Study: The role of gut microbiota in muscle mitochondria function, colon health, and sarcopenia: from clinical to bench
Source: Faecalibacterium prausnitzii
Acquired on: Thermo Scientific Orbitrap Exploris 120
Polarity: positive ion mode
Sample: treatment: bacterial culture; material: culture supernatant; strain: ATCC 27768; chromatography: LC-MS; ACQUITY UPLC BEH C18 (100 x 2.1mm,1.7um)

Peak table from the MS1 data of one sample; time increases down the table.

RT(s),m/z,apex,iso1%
199,710.4,9.9e5,-
199,338.1,7.2e5,-
199,318.2,6.5e5,-
199,476.2,4.2e5,-
199,316.2,4.1e5,-
199,490.3,3.9e5,-
199,175.1,3.7e5,-
199,223.1,3.6e5,-
199,454.3,3.4e5,-
199,134.1,3.2e5,-
199,141.1,2.3e5,-
200,239.1,2.3e6,-
200,195.1,1.7e6,-
200,653.4,1.6e6,29
200,691.3,1.5e6,33
200,280.1,8.9e5,-
200,404.2,8.3e5,-
200,291.1,7.6e5,-
200,190.1,5.4e5,-
200,342.2,5.3e5,-
200,249.1,5.1e5,-
200,243.1,4.3e5,-
200,157.1,4.0e5,-
200,377.2,2.6e5,-
200,427.2,2.5e5,-
200,558.8,2.4e5,-
200,369.2,2.3e5,-
200,644.3,2.5e6,-
200,213.1,7.7e5,24
201,254.2,3.4e6,-
201,583.2,2.7e6,-
201,711.4,2.6e6,29
201,698.3,2.3e6,34
201,768.3,2.0e6,31
201,619.3,2.0e6,-
201,711.9,1.9e6,-
201,475.2,1.7e6,-
201,829.4,1.7e6,46
201,143.1,1.5e6,-
201,81.3,1.5e6,-
201,867.4,1.4e6,50
201,859.4,1.3e6,46
201,1036.6,1.2e6,29
201,627.3,1.1e6,58
201,1036.1,1.1e6,-
201,897.4,1.0e6,49
201,736.4,9.7e5,40
201,456.3,8.7e5,-
201,278.1,7.7e5,-
201,1045.1,7.6e5,-
201,534.3,7.5e5,23
201,612.3,7.2e5,27
201,1044.6,5.9e5,72
201,443.2,5.8e5,-
201,319.2,4.3e5,-
201,447.2,4.1e5,-
201,383.2,4.0e5,-
201,713.9,4.0e5,-
201,772.4,3.9e5,-
201,286.2,3.9e5,-
201,273.1,3.3e5,-
201,73.2,3.2e5,-
201,494.3,3.1e5,-
201,488.3,2.9e5,-
201,765.4,2.3e5,-
202,645.3,2.5e6,-
202,253.1,2.2e6,-
202,752.9,2.2e6,41
202,756.4,1.7e6,36
202,763.9,1.6e6,39
202,559.3,1.4e6,39
202,709.3,9.4e5,-
202,662.3,9.1e5,41
202,237.1,8.7e5,-
202,471.2,7.0e5,-
202,183.1,6.0e5,-
202,766.9,5.6e5,-
202,364.2,5.4e5,-
202,640.9,5.1e5,-
202,283.1,5.0e5,-
202,548.3,4.3e5,-
202,314.2,4.2e5,-
202,368.2,4.1e5,-
202,275.0,3.1e5,-
202,126.1,3.0e5,-
202,521.3,2.7e5,-
202,762.4,2.6e5,-
202,523.2,2.5e6,-
202,244.1,2.1e6,-
202,567.3,2.1e6,-
202,405.2,2.0e6,23
202,320.2,1.8e6,-
202,610.3,1.3e6,-
202,202.1,1.2e6,-
202,212.1,6.6e5,-
202,479.2,5.4e5,-
202,655.3,4.3e5,-
203,372.2,9.7e5,-
203,774.3,9.6e5,-
203,667.4,9.1e5,32
204,798.3,2.8e6,44
204,776.3,2.1e6,28
204,865.4,2.0e6,38
204,887.4,1.5e6,-
204,703.3,1.4e6,-
204,285.0,1.1e6,-
204,316.9,1.0e6,-
204,725.3,8.9e5,-
204,416.1,8.1e5,-
204,295.1,6.9e5,-
204,495.0,4.6e5,-
204,449.0,3.4e5,-
204,389.0,1.8e6,-
205,901.1,3.2e6,-
205,553.0,6.4e5,-
205,582.1,6.0e5,-
205,852.4,4.5e5,-
206,802.0,3.5e6,-
206,541.5,3.4e6,-
206,787.5,3.0e6,-
206,1036.1,3.0e6,34
206,746.5,2.9e6,25
206,978.0,2.8e6,21
206,884.0,2.8e6,-
206,816.5,2.6e6,-
206,693.5,2.3e6,-
206,1089.0,2.1e6,-
206,676.5,2.1e6,-
206,717.5,2.0e6,-
206,857.5,2.0e6,-
206,898.5,2.0e6,-
206,583.0,1.9e6,-
206,858.0,1.8e6,-
206,869.5,1.8e6,-
206,828.5,1.8e6,-
206,594.5,1.7e6,-
206,553.5,1.6e6,-
206,747.0,1.6e6,-
206,665.0,1.6e6,-
206,840.5,1.6e6,-
206,799.5,1.6e6,-
206,635.5,1.5e6,-
206,884.5,1.5e6,-
206,910.5,1.4e6,-
206,881.5,1.4e6,-
206,939.5,1.3e6,-
206,776.0,1.3e6,-
206,694.0,1.3e6,-
206,829.0,1.2e6,-
206,937.0,1.2e6,-
206,1060.0,1.1e6,-
206,706.0,1.1e6,-
206,951.5,1.1e6,-
206,502.0,1.1e6,-
206,1004.5,1.1e6,-
206,831.5,1.0e6,-
206,1019.0,9.5e5,-
206,966.0,9.2e5,-
206,420.0,8.6e5,-
206,992.5,8.4e5,-
206,800.0,8.2e5,-
206,919.9,8.2e5,-
206,980.5,8.0e5,-
206,78.6,7.1e5,-
206,510.0,6.8e5,-
206,776.5,6.4e5,-
206,554.0,6.4e5,-
206,887.5,6.2e5,-
206,949.9,6.1e5,-
206,923.0,5.8e5,-
206,954.5,5.4e5,-
206,647.5,4.8e5,-
206,911.0,4.7e5,-
206,759.0,4.6e5,-
207,949.0,2.9e6,44
207,773.0,2.6e6,-
207,855.0,2.3e6,28
207,796.9,2.3e6,-
207,691.5,2.2e6,-
207,797.4,2.1e6,-
207,761.5,2.0e6,-
207,674.0,1.7e6,-
207,908.0,1.6e6,-
207,826.0,1.6e6,45
207,1031.0,1.6e6,51
207,855.5,1.5e6,-
207,838.4,1.3e6,-
207,340.1,1.2e6,-
207,75.4,1.2e6,-
207,837.9,1.2e6,-
207,937.5,1.2e6,-
207,925.5,1.2e6,-
207,790.5,1.1e6,-
207,896.5,1.1e6,-
207,624.0,1.1e6,-
207,685.1,1.0e6,-
207,684.4,9.8e5,-
207,913.5,9.7e5,-
207,832.0,9.4e5,-
207,248.1,9.2e5,-
207,749.5,8.2e5,-
207,612.0,8.2e5,-
207,879.4,8.2e5,-
207,872.5,7.9e5,-
207,84.6,7.8e5,-
207,949.5,7.3e5,-
207,708.5,7.3e5,-
207,882.0,7.1e5,-
207,1048.5,6.6e5,-
207,878.9,6.5e5,-
207,1060.5,6.5e5,-
207,729.4,6.0e5,-
207,1113.0,4.6e5,-
207,1002.0,4.5e5,-
207,78.1,3.6e5,-
208,926.0,3.2e6,34
208,691.0,3.0e6,37
208,902.1,3.0e6,-
208,154.1,2.9e6,-
208,597.5,2.9e6,-
208,638.5,2.8e6,15
208,650.5,2.6e6,-
208,556.5,2.6e6,20
208,786.4,2.4e6,-
208,609.5,2.3e6,-
208,435.0,2.3e6,-
208,720.5,2.2e6,-
208,773.5,2.2e6,-
208,633.1,2.1e6,-
208,644.9,2.1e6,-
208,580.0,2.1e6,-
208,808.9,1.9e6,25
208,679.5,1.9e6,-
208,469.1,1.9e6,-
208,732.5,1.8e6,-
208,744.0,1.8e6,25
208,774.9,1.7e6,38
208,662.0,1.7e6,-
208,527.5,1.6e6,-
208,764.4,1.6e6,-
208,703.5,1.6e6,-
208,136.0,1.6e6,-
208,802.5,1.6e6,34
208,814.5,1.5e6,-
208,815.0,1.4e6,-
208,733.0,1.4e6,-
208,258.0,1.4e6,-
208,744.5,1.4e6,-
208,498.0,1.4e6,-
208,621.5,1.4e6,-
208,715.1,1.3e6,-
208,984.1,1.3e6,-
208,668.0,1.3e6,-
208,662.5,1.3e6,-
208,353.0,1.3e6,-
208,473.0,1.3e6,-
208,651.0,1.3e6,-
208,797.1,1.2e6,52
208,803.0,1.2e6,-
208,639.0,1.2e6,-
208,890.9,1.1e6,-
208,579.0,1.1e6,-
208,721.0,1.1e6,-
208,785.5,1.1e6,-
208,775.4,1.1e6,-
208,580.5,1.1e6,-
208,885.0,1.1e6,-
208,756.0,9.6e5,39
208,586.0,9.3e5,-
208,867.5,9.1e5,-
208,908.5,9.0e5,-
208,715.0,8.9e5,-
208,897.0,8.6e5,-
208,715.5,7.7e5,-
208,422.1,7.7e5,-
208,978.5,7.6e5,-
208,661.0,7.2e5,-
208,972.9,7.2e5,-
208,756.5,5.8e5,-
208,1090.0,5.7e5,-
208,874.0,3.9e5,-
208,743.0,3.6e5,-
208,226.1,3.0e6,-
208,387.1,2.2e6,-
208,726.9,2.2e6,22
208,268.0,1.9e6,-
208,74.1,1.6e6,-
208,102.1,1.5e6,-
208,145.0,1.0e6,-
208,443.2,8.9e5,-
208,487.1,8.3e5,-
208,633.0,8.1e5,-
208,539.5,7.1e5,-
208,1115.6,5.6e5,-
208,620.0,5.2e5,-
208,1115.1,4.5e5,-
208,633.4,4.2e5,-
208,510.4,3.3e5,-
209,240.1,2.8e6,-
209,562.9,1.9e6,-
209,497.0,1.7e6,-
209,218.1,1.7e6,-
209,480.9,1.5e6,-
209,415.0,1.3e6,-
209,544.3,5.6e5,-
209,551.4,5.2e5,-
209,439.0,4.1e5,-
210,250.9,2.6e6,-
210,333.0,2.3e6,-
210,304.2,2.1e6,-
210,266.1,1.9e6,-
210,398.9,1.8e6,-
210,372.2,1.6e6,-
210,250.1,1.2e6,-
210,316.9,1.1e6,-
210,386.2,1.1e6,-
210,1104.6,6.9e5,-
210,496.2,6.3e5,-
210,593.3,5.9e5,-
210,193.1,4.9e5,-
210,1104.1,4.5e5,83
210,461.2,4.0e5,-
210,586.9,3.3e5,-
210,185.1,3.3e6,-
210,125.0,3.2e6,-
210,252.1,2.1e6,-
210,200.1,1.8e6,-
210,274.1,1.3e6,-
210,380.1,9.2e5,-
210,558.3,8.3e5,-
210,474.3,8.1e5,-
210,219.1,7.6e5,-
210,402.1,6.2e5,-
210,571.3,6.1e5,-
210,424.1,3.9e5,-
210,504.9,2.4e5,-
211,514.3,2.9e6,23
211,389.2,2.7e6,-
211,536.3,2.0e6,26
211,265.1,1.5e6,-
211,220.1,1.4e6,-
211,358.2,1.3e6,-
211,203.1,1.0e6,-
211,234.9,7.9e5,-
211,168.9,3.2e5,-
211,974.9,2.9e5,-
211,707.3,2.8e5,-
211,735.3,2.3e5,-
212,197.1,3.3e6,-
212,249.1,2.1e6,-
212,198.1,1.7e6,13
212,296.2,1.3e6,-
212,712.3,1.2e6,37
212,953.5,5.8e5,-
212,964.5,5.1e5,-
212,336.2,4.8e5,-
212,676.4,4.8e5,-
212,964.0,4.7e5,-
212,648.3,3.2e5,-
212,188.2,3.1e5,-
212,794.4,2.9e5,-
212,336.1,2.3e5,-
212,417.1,2.6e6,19
212,463.3,2.4e6,22
212,1052.5,1.8e6,57
212,537.8,1.3e6,-
212,352.2,9.5e5,-
212,393.2,7.3e5,-
212,659.3,6.7e5,-
212,439.1,6.1e5,-
212,1074.5,6.1e5,-
212,638.4,5.3e5,-
212,300.2,4.9e5,-
212,772.4,4.7e5,-
212,1088.5,3.9e5,-
212,1088.0,3.3e5,-
212,1087.5,3.2e5,-
212,953.0,3.1e5,-
212,473.2,2.4e5,-
213,204.1,2.4e6,-
213,175.1,2.2e6,-
213,243.1,2.1e6,-
213,354.2,1.6e6,-
213,359.2,1.1e6,17
213,549.2,9.0e5,-
213,459.2,8.1e5,-
213,971.5,8.0e5,-
213,481.2,5.6e5,-
213,982.0,5.4e5,-
213,288.2,4.6e5,-
213,643.8,4.2e5,-
213,960.5,4.1e5,-
213,367.1,4.1e5,-
213,114.5,3.3e5,-
213,960.0,2.7e5,-
213,112.1,2.5e5,-
213,338.1,2.2e5,-
214,826.0,3.1e6,41
214,826.5,2.9e6,24
214,1066.1,2.9e6,27
